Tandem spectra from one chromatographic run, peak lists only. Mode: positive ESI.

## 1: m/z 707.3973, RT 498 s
mz,intensity
108.0847,4
117.0897,9
137.1046,6
175.1335,10
233.1729,8
333.0388,6
365.1351,8
651.3354,5
705.4440,5
707.3991,100

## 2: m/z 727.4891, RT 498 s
mz,intensity
117.0864,8
186.1212,12
337.1049,16
505.3312,12
717.5131,8
724.4633,19
724.9960,16
725.4633,8
725.5284,15
727.4904,100

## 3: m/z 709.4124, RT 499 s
mz,intensity
117.0884,8
233.1708,7
291.2176,8
337.1064,14
365.1341,9
366.1412,5
707.3253,6
707.4011,47
707.4849,9
709.4151,100

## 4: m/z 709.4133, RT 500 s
mz,intensity
175.1328,3
337.1043,7
365.1375,7
366.1376,3
651.3390,3
653.3474,6
706.4630,4
707.3980,30
707.4782,3
709.4131,100

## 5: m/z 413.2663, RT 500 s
mz,intensity
109.0994,12
133.1012,8
159.1109,8
191.1791,8
301.1367,8
379.3491,7
395.2009,8
397.3434,12
411.3603,18
413.2662,100

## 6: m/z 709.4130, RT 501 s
mz,intensity
117.0910,2
337.1005,5
365.1332,8
579.2758,4
651.3309,4
653.3523,5
654.3527,2
707.3989,35
707.4774,3
709.4136,100

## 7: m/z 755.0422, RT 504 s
mz,intensity
117.0889,35
175.1305,33
302.2064,18
389.2592,23
447.2955,20
505.3380,23
621.4154,17
679.4604,18
746.5427,22
755.0438,100

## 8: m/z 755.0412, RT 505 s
mz,intensity
117.0892,35
175.1284,22
302.2072,20
389.2574,20
447.2878,20
505.3311,17
563.3809,24
621.4125,18
746.5281,20
755.0435,100

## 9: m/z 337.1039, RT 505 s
mz,intensity
83.0852,1
107.0852,1
114.0891,1
121.1068,1
125.0956,1
135.1131,2
149.1338,1
259.7898,1
321.3137,2
337.1044,100

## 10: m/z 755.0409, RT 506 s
mz,intensity
117.0900,42
175.1324,20
244.1636,19
273.1834,24
447.2918,23
505.3353,32
679.4620,20
747.0325,19
752.5630,19
755.0424,100

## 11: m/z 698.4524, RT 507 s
mz,intensity
81.0184,5
87.0421,37
200.1322,6
203.1295,4
229.1453,6
319.2110,5
695.5166,8
695.9725,27
696.4827,35
698.4551,100

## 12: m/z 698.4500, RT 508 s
mz,intensity
87.0422,23
200.1214,5
203.1255,5
229.1392,7
675.9395,4
695.4992,6
695.5320,6
695.9730,28
696.4795,21
698.4493,100

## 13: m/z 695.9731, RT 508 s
mz,intensity
87.0425,52
117.0898,19
145.0833,13
200.1228,20
203.1236,20
229.1417,19
258.1636,16
633.3943,10
693.5077,26
695.9756,100

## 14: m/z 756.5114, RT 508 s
mz,intensity
115.0729,12
117.0883,14
175.1329,9
186.1254,9
244.1650,9
302.2049,9
753.5673,9
754.0352,17
754.5247,14
756.5107,100

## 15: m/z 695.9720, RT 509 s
mz,intensity
83.0828,11
87.0426,100
101.0980,12
200.1209,18
692.4792,14
692.5114,13
693.4823,17
693.5251,21
693.9951,20
695.9720,57

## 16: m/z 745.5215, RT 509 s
mz,intensity
99.0789,35
115.0741,44
117.0896,100
175.1317,52
186.1223,52
233.1735,44
244.1646,48
563.3788,35
742.4949,63
742.9960,39

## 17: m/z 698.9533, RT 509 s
mz,intensity
87.0431,41
229.1393,6
675.4354,8
676.4454,7
695.4467,6
695.5410,12
695.9688,20
696.4741,29
696.9665,15
698.9528,100

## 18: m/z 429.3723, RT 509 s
mz,intensity
85.0994,4
95.0832,4
121.0594,4
201.1643,4
393.3565,5
411.3610,37
412.3642,7
427.3011,15
427.3602,6
429.3722,100

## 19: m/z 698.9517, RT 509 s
mz,intensity
87.0406,18
337.1105,10
401.3125,8
665.5944,9
675.9508,10
695.5081,13
695.9763,37
696.4803,40
696.9935,8
698.9533,100

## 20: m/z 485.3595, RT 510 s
mz,intensity
200.9439,1
246.1924,2
286.8224,1
317.2471,2
482.4039,2
482.5622,2
483.1928,2
483.2848,2
483.3791,12
485.3605,100

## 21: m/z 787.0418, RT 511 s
mz,intensity
175.1337,5
184.0735,4
273.1866,5
389.2538,3
737.4992,3
783.6025,4
784.0638,15
784.5648,24
785.0682,8
787.0432,100

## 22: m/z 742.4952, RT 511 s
mz,intensity
87.0396,7
117.0890,11
185.1157,8
186.1234,9
719.9891,7
739.5150,8
739.5612,7
740.0165,24
740.5173,20
742.4945,100

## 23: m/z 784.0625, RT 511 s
mz,intensity
117.0899,83
175.1302,59
244.1669,27
447.3069,25
775.5492,27
780.4518,46
781.4735,27
781.5836,63
782.5288,24
784.0547,100

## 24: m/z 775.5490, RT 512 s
mz,intensity
117.0897,100
175.1329,76
184.0722,70
186.1261,27
215.1461,25
233.1737,33
244.1606,45
273.1831,48
291.2124,25
302.2015,26

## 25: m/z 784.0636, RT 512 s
mz,intensity
117.0887,33
175.1329,26
233.1784,16
445.2334,14
621.4151,13
679.4673,15
737.5041,15
780.4565,24
781.5786,28
784.0609,100

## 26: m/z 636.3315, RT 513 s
mz,intensity
306.1075,8
321.0559,7
469.2698,8
486.2916,9
501.2447,8
503.2999,49
504.3033,21
505.3008,7
519.2551,16
636.3320,100

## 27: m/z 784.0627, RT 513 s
mz,intensity
117.0892,29
260.2365,16
389.2579,15
505.3336,19
563.3743,18
679.4480,16
780.4588,17
781.5850,32
782.0911,15
784.0615,100

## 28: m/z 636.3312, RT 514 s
mz,intensity
469.2702,5
486.2993,15
487.2947,6
501.2370,8
503.2988,45
504.3037,14
505.3020,6
519.2524,12
618.3191,5
636.3311,100

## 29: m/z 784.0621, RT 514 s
mz,intensity
117.0898,32
175.1335,20
233.1738,15
273.1892,25
447.2946,19
505.3314,20
621.4203,18
780.4636,15
781.5804,20
784.0635,100

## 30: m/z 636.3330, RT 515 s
mz,intensity
306.1084,3
469.2683,4
486.2956,5
501.2442,7
503.2990,26
504.3036,5
505.2943,3
519.2525,9
618.3173,5
636.3336,100

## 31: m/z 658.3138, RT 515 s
mz,intensity
157.1209,5
206.1379,4
326.0743,11
327.0826,16
328.0918,7
356.0819,5
460.1176,6
525.2781,18
526.2869,13
658.3139,100

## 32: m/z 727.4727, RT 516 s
mz,intensity
87.0431,18
117.0909,6
203.1295,3
229.1425,3
685.4213,3
704.4697,7
704.9747,4
724.9959,29
725.4955,22
727.4720,100

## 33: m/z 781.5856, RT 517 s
mz,intensity
117.0894,61
175.1321,65
244.1664,58
389.2516,56
447.2928,100
505.3359,72
563.3799,79
621.4185,88
779.4599,96
781.5864,80

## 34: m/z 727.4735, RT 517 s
mz,intensity
81.0294,3
87.0426,31
200.1176,5
229.1397,5
337.1014,3
704.4806,6
724.4669,4
724.9948,42
725.5004,21
727.4731,100

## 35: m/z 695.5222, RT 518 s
mz,intensity
87.0430,3
117.0869,2
337.2401,2
357.2644,1
387.2330,1
395.2537,3
675.9467,1
692.3905,3
693.5172,4
695.5222,100

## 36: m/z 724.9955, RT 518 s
mz,intensity
87.0424,100
117.0872,19
175.1328,17
200.1149,12
203.1283,15
258.1631,15
337.0977,20
704.4661,18
722.5141,28
724.9901,85

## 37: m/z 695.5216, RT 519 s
mz,intensity
87.0435,5
101.0951,2
175.1277,1
273.1933,1
337.2369,1
355.2624,1
616.2960,1
692.4788,2
693.5241,12
695.5212,100

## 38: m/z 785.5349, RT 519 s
mz,intensity
117.0894,14
273.1881,11
331.2252,9
365.1348,23
389.2493,11
447.2934,12
563.3764,14
783.0537,15
783.5516,16
785.5328,100

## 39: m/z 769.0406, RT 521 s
mz,intensity
87.0415,27
157.1220,24
175.1302,23
233.1725,32
278.2495,23
337.1013,22
748.5057,45
749.0143,22
766.5718,23
769.0417,100

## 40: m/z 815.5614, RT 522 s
mz,intensity
81.0301,3
117.0898,8
175.1333,6
273.1850,3
505.3266,4
737.5063,4
812.5879,4
813.0897,20
813.5892,22
815.5638,100

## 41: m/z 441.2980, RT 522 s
mz,intensity
85.0634,3
121.0982,4
159.1202,3
171.0006,3
356.2207,4
438.2888,3
438.4058,4
439.3548,4
439.4154,4
441.2985,100

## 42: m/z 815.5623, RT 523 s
mz,intensity
117.0895,5
175.1322,5
244.1667,2
447.2939,2
505.3342,2
795.5402,2
804.5693,2
813.0829,19
813.5890,17
815.5625,100

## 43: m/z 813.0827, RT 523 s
mz,intensity
117.0890,31
175.1317,25
233.1728,19
244.1716,16
447.2914,14
809.4699,30
809.5884,23
810.4608,27
810.5922,18
813.0837,100

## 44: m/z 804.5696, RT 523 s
mz,intensity
99.0788,16
117.0891,100
175.1304,27
186.1234,54
215.1453,25
233.1752,24
273.1873,23
355.0329,36
447.3026,17
621.4119,19

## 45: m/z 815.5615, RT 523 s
mz,intensity
81.0299,2
117.0891,5
175.1326,3
244.1636,3
273.1891,2
355.0295,3
727.4235,2
813.0848,21
813.5865,21
815.5625,100

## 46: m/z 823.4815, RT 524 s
mz,intensity
337.1047,3
481.3634,2
637.2914,2
665.3514,2
693.3451,4
767.4167,5
819.5914,1
821.4627,12
821.5532,2
823.4807,100

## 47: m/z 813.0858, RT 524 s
mz,intensity
117.0895,33
157.1254,13
175.1317,18
233.1743,19
389.2445,19
447.2890,22
505.3343,19
621.4191,14
809.4714,16
813.0820,100

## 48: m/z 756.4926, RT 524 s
mz,intensity
87.0423,13
200.1198,4
203.1264,7
337.1036,78
338.1068,14
733.4822,6
753.5496,5
754.0151,36
754.5193,25
756.4935,100

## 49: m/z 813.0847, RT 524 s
mz,intensity
117.0897,25
175.1325,21
447.2881,17
505.3367,22
563.3750,29
621.4173,18
679.4544,21
737.5073,15
810.6035,16
813.0833,100

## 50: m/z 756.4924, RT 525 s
mz,intensity
81.0285,3
87.0426,13
200.1179,7
229.1370,3
337.1048,39
338.1052,6
733.4955,5
754.0146,35
754.5164,21
756.4926,100

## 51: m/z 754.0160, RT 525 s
mz,intensity
87.0423,57
203.1276,18
229.1373,11
337.1041,100
338.1052,25
733.4908,9
733.9849,9
751.5405,26
752.0245,14
754.0156,94

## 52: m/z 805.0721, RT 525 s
mz,intensity
101.0936,36
117.0894,100
175.1315,86
186.1237,68
215.1446,78
233.1740,41
244.1650,78
273.1866,77
302.2084,50
563.3752,38

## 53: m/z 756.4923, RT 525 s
mz,intensity
87.0424,25
203.1247,5
229.1389,5
337.1040,52
338.1030,6
365.1357,5
733.4933,4
754.0149,33
754.5176,30
756.4953,100

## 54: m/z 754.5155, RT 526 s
mz,intensity
87.0425,49
203.1279,9
337.1038,100
338.1052,16
533.3321,8
733.4995,14
751.5437,16
752.0504,12
752.5478,9
754.5156,55

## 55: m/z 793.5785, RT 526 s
mz,intensity
87.0417,27
101.0938,26
108.0847,27
115.0749,37
117.0894,99
175.1315,84
204.1532,26
233.1743,100
262.1939,39
291.2159,48

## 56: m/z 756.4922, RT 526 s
mz,intensity
87.0422,32
117.0883,4
287.1858,5
337.1040,58
338.1058,13
733.5002,6
733.9816,7
754.0135,38
754.5189,37
756.4935,100

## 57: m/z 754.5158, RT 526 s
mz,intensity
87.0425,35
145.0839,6
200.1210,6
203.1273,6
337.1038,100
338.1062,22
733.4863,13
733.9888,9
751.5407,22
754.5161,34

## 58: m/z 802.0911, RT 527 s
mz,intensity
115.0735,50
117.0896,100
175.1324,74
186.1227,72
215.1436,51
244.1653,76
273.1850,65
302.2067,50
563.3774,50
621.4164,53

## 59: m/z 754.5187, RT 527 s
mz,intensity
87.0426,44
337.1041,100
338.1086,18
733.4929,19
733.9996,11
751.4525,11
751.5408,17
752.5123,9
752.5723,9
754.5216,50

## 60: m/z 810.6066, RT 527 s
mz,intensity
117.0888,100
175.1311,68
244.1663,63
389.2502,73
447.2926,91
505.3346,82
563.3742,79
621.4158,81
679.4557,71
795.5413,62

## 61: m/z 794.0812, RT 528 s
mz,intensity
99.0789,37
101.0946,34
108.0849,37
115.0729,39
117.0893,100
175.1317,86
204.1530,52
233.1746,72
262.1982,45
291.2177,49

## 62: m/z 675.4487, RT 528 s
mz,intensity
157.1205,12
235.1647,10
299.2552,20
337.1044,41
357.2776,63
358.2801,17
365.1361,100
672.9689,29
673.4725,21
675.4489,64

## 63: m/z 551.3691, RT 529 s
mz,intensity
117.0870,13
186.1125,9
267.1813,9
282.2803,12
298.3479,28
429.2734,10
447.3036,8
496.3345,7
549.3060,9
551.3683,100

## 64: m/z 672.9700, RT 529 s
mz,intensity
157.1222,26
235.1646,27
299.2543,33
357.2769,100
365.1365,25
669.9315,59
670.4404,42
670.9609,50
671.4459,33
672.9698,38

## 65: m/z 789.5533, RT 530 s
mz,intensity
87.0434,76
108.0852,65
115.0762,50
117.0896,93
175.1316,55
233.1730,63
786.0168,57
786.5356,100
787.0444,66
787.5535,51

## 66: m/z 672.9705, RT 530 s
mz,intensity
81.0293,28
157.1216,57
299.2670,29
357.2794,55
669.4414,57
669.9278,70
670.4589,56
670.9617,49
671.4430,58
672.9646,100

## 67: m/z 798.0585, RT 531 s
mz,intensity
87.0410,54
99.0782,54
115.0732,39
117.0896,86
175.1318,78
365.1335,39
777.5316,46
795.5351,51
795.5923,41
798.0605,100

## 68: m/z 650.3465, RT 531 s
mz,intensity
337.1049,100
338.1088,17
481.2647,2
500.3119,4
517.3129,10
647.4315,8
647.4789,4
648.4409,4
648.4962,5
650.3499,17

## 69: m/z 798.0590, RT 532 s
mz,intensity
87.0427,60
115.0756,33
117.0888,91
175.1309,75
233.1759,38
777.5452,69
778.0187,40
794.5129,33
795.5566,49
798.0658,100

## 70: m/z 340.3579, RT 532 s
mz,intensity
83.0479,1
83.0832,1
100.0728,1
105.0325,1
163.0757,10
217.2577,1
321.2898,1
338.1076,37
338.3411,3
340.3577,100

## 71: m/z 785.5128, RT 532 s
mz,intensity
87.0426,21
101.0951,4
117.0894,5
203.1245,5
258.1645,4
365.1362,8
763.0164,4
783.0425,23
783.5396,31
785.5159,100

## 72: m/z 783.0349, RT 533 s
mz,intensity
87.0423,71
99.0778,15
117.0888,8
145.0865,8
175.1280,8
762.5123,15
763.0149,25
780.5623,22
781.0615,12
783.0383,100

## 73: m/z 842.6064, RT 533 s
mz,intensity
115.0715,16
117.0885,28
175.1341,20
331.2063,15
337.1084,14
389.2545,17
737.5078,17
833.5800,15
839.6023,19
842.6070,100

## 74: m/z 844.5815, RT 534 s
mz,intensity
117.0890,3
175.1309,2
244.1674,2
365.1405,2
563.3715,3
679.4604,3
841.6088,3
842.1038,16
842.6082,17
844.5829,100

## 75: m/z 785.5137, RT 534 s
mz,intensity
87.0425,19
200.1203,4
203.1271,4
229.1430,5
707.4540,5
762.5154,8
763.0146,4
783.0371,32
783.5353,34
785.5151,100

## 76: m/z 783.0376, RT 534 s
mz,intensity
87.0423,63
203.1299,19
229.1397,11
762.5140,24
763.0098,16
779.4549,11
780.5692,20
781.0612,34
781.5016,15
783.0383,100

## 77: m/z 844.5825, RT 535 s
mz,intensity
117.0891,5
175.1307,2
273.1896,2
563.3777,2
621.4176,2
679.4605,2
841.5924,3
842.1031,18
842.6086,17
844.5837,100

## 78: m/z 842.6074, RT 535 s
mz,intensity
117.0894,22
175.1299,17
233.1712,12
389.2553,13
505.3345,16
563.3780,20
621.4138,14
679.4670,19
839.6241,12
842.6096,100

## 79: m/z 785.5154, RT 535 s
mz,intensity
87.0425,16
117.0910,3
203.1272,6
229.1466,4
365.1362,3
763.0096,4
763.5101,3
783.0419,25
783.5414,27
785.5150,100

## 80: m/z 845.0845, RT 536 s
mz,intensity
117.0905,3
175.1330,3
447.2931,2
563.3788,2
621.4177,2
842.1032,19
842.6088,18
843.1107,10
843.5837,9
845.0852,100

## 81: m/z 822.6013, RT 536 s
mz,intensity
87.0425,37
101.0944,32
108.0829,50
115.0732,38
117.0903,100
175.1320,87
204.1549,38
233.1748,61
262.1956,47
291.2150,51

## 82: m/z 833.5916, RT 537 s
mz,intensity
117.0894,100
157.1208,37
175.1316,76
186.1227,54
215.1451,71
233.1732,60
244.1658,56
273.1871,77
302.2061,63
331.2272,37

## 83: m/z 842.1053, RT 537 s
mz,intensity
117.0898,31
175.1318,25
389.2482,19
447.2925,28
505.3323,30
563.3763,26
621.4200,29
679.4611,21
737.5013,21
842.1050,100

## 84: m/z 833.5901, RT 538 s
mz,intensity
99.0791,50
101.0943,43
117.0891,100
175.1317,71
186.1235,67
215.1445,56
244.1656,70
273.1855,67
302.2063,60
447.2940,47

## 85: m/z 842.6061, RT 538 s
mz,intensity
117.0891,13
175.1319,20
389.2513,19
447.2943,16
505.3336,23
563.3768,21
621.4178,28
679.4605,15
737.4982,17
842.6060,100

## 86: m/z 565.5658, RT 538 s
mz,intensity
244.1646,7
281.2959,16
282.2786,100
283.2823,16
299.3035,12
309.3279,14
310.3092,88
311.3123,22
327.3334,11
565.5657,76

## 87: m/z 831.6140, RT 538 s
mz,intensity
99.0793,50
117.0898,100
175.1314,71
186.1230,51
215.1456,61
244.1659,83
273.1864,75
447.2929,52
505.3332,56
621.4178,50

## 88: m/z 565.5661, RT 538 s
mz,intensity
247.8303,6
281.2939,14
282.2793,63
283.2827,13
299.3046,14
309.3267,12
310.3103,72
311.3134,17
327.3368,13
565.5666,100

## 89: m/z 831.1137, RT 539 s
mz,intensity
117.0902,100
175.1322,78
186.1220,62
244.1655,65
273.1853,83
389.2538,49
505.3331,63
621.4157,60
737.5043,46
829.5556,53

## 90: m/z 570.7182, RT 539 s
mz,intensity
175.1322,6
215.1418,6
273.1888,5
283.2772,5
311.3112,7
312.3207,4
389.2521,7
447.2930,7
567.5743,6
570.7169,100

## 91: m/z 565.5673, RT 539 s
mz,intensity
117.0894,3
281.2944,9
282.2793,57
283.2804,11
299.3069,9
309.3251,7
310.3095,54
311.3131,14
327.3372,13
565.5671,100

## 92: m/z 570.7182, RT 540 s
mz,intensity
117.0879,4
282.2837,4
283.2775,6
284.2846,6
310.3145,8
311.3176,6
447.2957,5
567.5756,9
568.5807,4
570.7191,100

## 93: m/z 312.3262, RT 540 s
mz,intensity
83.0826,4
105.0304,4
119.0876,4
143.1044,3
149.0587,21
214.0987,4
270.2814,5
284.1556,3
310.3076,4
312.3268,100

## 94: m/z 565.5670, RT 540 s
mz,intensity
281.2952,16
282.2785,74
283.2807,12
299.3047,15
300.3048,3
309.3265,12
310.3099,69
311.3122,15
327.3379,13
565.5663,100

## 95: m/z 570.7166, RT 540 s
mz,intensity
215.1481,5
244.1668,5
248.1593,5
283.2802,13
284.2852,6
311.3132,11
312.3181,9
567.5800,11
568.5765,6
570.7194,100

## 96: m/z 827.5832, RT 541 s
mz,intensity
87.0417,64
99.0791,66
115.0736,45
117.0894,100
175.1313,90
233.1720,63
621.4179,69
679.4668,38
806.5513,45
827.5833,80

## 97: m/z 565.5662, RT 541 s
mz,intensity
281.2937,11
282.2787,63
283.2816,11
299.3042,16
309.3258,9
310.3099,62
311.3138,17
327.3354,12
328.3374,3
565.5663,100

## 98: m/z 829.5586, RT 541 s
mz,intensity
117.0893,36
175.1313,30
447.2923,22
505.3347,26
563.3780,27
621.4188,23
679.4571,26
737.4993,24
827.5768,29
829.5567,100

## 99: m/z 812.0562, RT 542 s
mz,intensity
81.0293,12
87.0428,77
117.0879,14
175.1333,12
203.1258,14
791.5341,23
792.0259,13
809.5804,27
810.0806,23
812.0607,100

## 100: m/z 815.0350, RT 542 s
mz,intensity
87.0430,22
99.0784,6
229.1428,6
287.1834,8
791.5347,10
792.0377,9
812.0557,29
812.5601,30
813.0613,15
815.0361,100

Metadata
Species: Homo sapiens
Acquired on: maXis
Material: feces
Dataset: Danone fermentation study
